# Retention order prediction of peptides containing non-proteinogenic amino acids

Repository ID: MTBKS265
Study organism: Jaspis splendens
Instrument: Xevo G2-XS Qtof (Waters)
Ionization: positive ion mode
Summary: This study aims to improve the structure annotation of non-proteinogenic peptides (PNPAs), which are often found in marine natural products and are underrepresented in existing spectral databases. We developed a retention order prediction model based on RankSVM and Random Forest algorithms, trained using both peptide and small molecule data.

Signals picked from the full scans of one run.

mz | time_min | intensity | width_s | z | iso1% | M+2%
97.971 | 0.06 | 6.6e2 | 1 | - | - | -
117.936 | 0.11 | 6.9e2 | 1 | - | - | -
145.928 | 0.15 | 7.7e2 | 2 | - | - | -
186.956 | 0.19 | 7.7e2 | 0 | - | - | -
221.085 | 0.20 | 7.1e2 | 2 | 1 | 24 | -
158.960 | 0.21 | 1.0e3 | 1 | - | - | -
117.934 | 0.21 | 8.3e2 | 7 | - | - | -
145.929 | 0.23 | 7.6e2 | 4 | - | - | -
221.082 | 0.24 | 7.7e2 | 2 | - | - | -
145.930 | 0.28 | 9.8e2 | 8 | 1 | 14 | -
221.087 | 0.30 | 6.5e2 | 1 | - | - | -
186.953 | 0.31 | 6.4e2 | 1 | - | - | -
117.934 | 0.33 | 9.2e2 | 1 | - | - | -
158.964 | 0.33 | 8.1e2 | 0 | - | - | -
158.960 | 0.35 | 8.6e2 | 1 | - | - | -
141.958 | 0.38 | 1.7e3 | 4 | - | - | -
221.084 | 0.38 | 8.2e2 | 8 | - | - | -
186.956 | 0.39 | 7.5e2 | 6 | - | - | -
145.929 | 0.43 | 1.1e3 | 10 | - | - | -
158.966 | 0.43 | 7.3e2 | 1 | - | - | -
158.961 | 0.44 | 9.4e2 | 5 | - | - | -
117.938 | 0.48 | 7.4e2 | 1 | - | - | -
145.932 | 0.51 | 8.2e2 | 2 | - | - | -
141.959 | 0.51 | 1.8e3 | 8 | - | - | -
158.960 | 0.51 | 8.9e2 | 5 | - | - | -
186.956 | 0.58 | 7.6e2 | 2 | - | - | -
221.083 | 0.59 | 7.2e2 | 2 | 1 | 24 | -
158.961 | 0.60 | 1.2e3 | 7 | 1 | 11 | -
158.959 | 0.60 | 9.6e2 | 2 | - | - | -
141.958 | 0.63 | 1.6e3 | 6 | - | - | -
145.928 | 0.63 | 6.1e2 | 1 | 1 | 18 | 7
145.931 | 0.64 | 1.2e3 | 2 | - | - | -
117.934 | 0.65 | 8.3e2 | 9 | - | - | -
242.000 | 0.69 | 1.1e3 | 3 | - | - | -
127.024 | 0.70 | 1.0e3 | 1 | - | - | -
82.013 | 0.70 | 1.5e3 | 3 | 1 | 13 | -
413.869 | 0.70 | 8.4e2 | 4 | - | - | -
526.906 | 0.70 | 7.4e2 | 1 | 1 | 49 | -
130.017 | 0.71 | 9.5e2 | 2 | - | - | -
200.973 | 0.71 | 1.4e4 | 4 | - | - | -
128.019 | 0.71 | 3.9e3 | 4 | - | - | -
384.927 | 0.71 | 3.0e3 | 3 | - | - | -
641.882 | 0.71 | 2.1e3 | 3 | - | - | -
269.949 | 0.71 | 1.7e3 | 3 | - | - | -
496.912 | 0.71 | 1.0e3 | 3 | 1 | 44 | -
224.982 | 0.71 | 9.1e2 | 1 | - | - | -
297.944 | 0.71 | 8.2e2 | 1 | - | - | -
228.968 | 0.71 | 8.0e2 | 3 | - | - | -
610.886 | 0.71 | 6.7e2 | 2 | 1 | 53 | -
82.017 | 0.71 | 1.6e3 | 0 | - | - | -
156.015 | 0.71 | 7.3e2 | 2 | - | - | -
223.989 | 0.71 | 7.8e3 | 3 | - | - | -
157.071 | 0.71 | 5.8e3 | 4 | - | - | -
183.963 | 0.71 | 4.7e3 | 3 | - | - | -
410.921 | 0.71 | 1.8e3 | 1 | - | - | -
296.942 | 0.71 | 1.2e3 | 3 | - | - | -
110.009 | 0.71 | 4.3e4 | 4 | - | - | -
182.962 | 0.71 | 1.5e4 | 3 | - | - | -
112.006 | 0.71 | 6.8e3 | 4 | - | - | -
383.929 | 0.71 | 2.6e3 | 3 | - | - | -
225.987 | 0.71 | 2.6e3 | 4 | - | - | -
127.023 | 0.71 | 1.2e3 | 2 | - | - | -
158.071 | 0.71 | 1.1e3 | 2 | - | - | -
159.068 | 0.71 | 9.8e2 | 3 | - | - | -
525.902 | 0.71 | 7.9e2 | 3 | - | - | -
184.960 | 0.72 | 4.8e3 | 4 | 1 | 14 | 7
202.971 | 0.72 | 4.8e3 | 3 | 1 | 17 | -
66.019 | 0.72 | 1.3e3 | 3 | - | - | -
450.899 | 0.72 | 6.1e2 | 1 | - | - | -
640.883 | 0.72 | 3.0e3 | 3 | - | - | -
129.039 | 0.72 | 2.9e3 | 4 | - | - | -
224.990 | 0.72 | 2.4e3 | 3 | - | - | -
639.884 | 0.72 | 2.4e3 | 3 | - | - | -
151.035 | 0.72 | 1.8e3 | 3 | - | - | -
88.990 | 0.72 | 1.7e3 | 2 | - | - | -
243.019 | 0.72 | 1.4e3 | 3 | - | - | -
412.920 | 0.72 | 1.2e3 | 3 | - | - | -
498.907 | 0.72 | 9.6e2 | 3 | - | - | -
218.983 | 0.72 | 9.4e2 | 3 | - | - | -
147.050 | 0.72 | 7.7e2 | 4 | - | - | -
129.019 | 0.72 | 7.3e2 | 4 | - | - | -
111.010 | 0.72 | 7.1e3 | 4 | - | - | -
382.927 | 0.72 | 4.8e3 | 3 | - | - | -
105.003 | 0.72 | 1.8e3 | 3 | - | - | -
385.926 | 0.72 | 1.2e3 | 3 | - | - | -
584.895 | 0.72 | 7.3e2 | 1 | 1 | 48 | -
271.948 | 0.72 | 6.2e2 | 3 | - | - | -
114.988 | 0.72 | 1.2e4 | 4 | 1 | 17 | 16
201.974 | 0.72 | 4.3e3 | 3 | - | - | -
638.884 | 0.72 | 2.4e3 | 3 | - | - | -
101.008 | 0.72 | 1.9e3 | 3 | - | - | -
175.080 | 0.72 | 8.0e2 | 4 | - | - | -
86.993 | 0.72 | 8.5e3 | 4 | - | - | -
68.982 | 0.72 | 2.2e3 | 3 | - | - | -
133.998 | 0.72 | 7.0e2 | 2 | - | - | -
612.889 | 0.72 | 6.8e2 | 2 | - | - | -
268.948 | 0.73 | 4.1e3 | 3 | - | - | -
132.998 | 0.73 | 3.4e3 | 4 | - | - | -
271.051 | 0.73 | 2.8e3 | 3 | - | - | -
87.994 | 0.73 | 1.2e3 | 3 | - | - | -
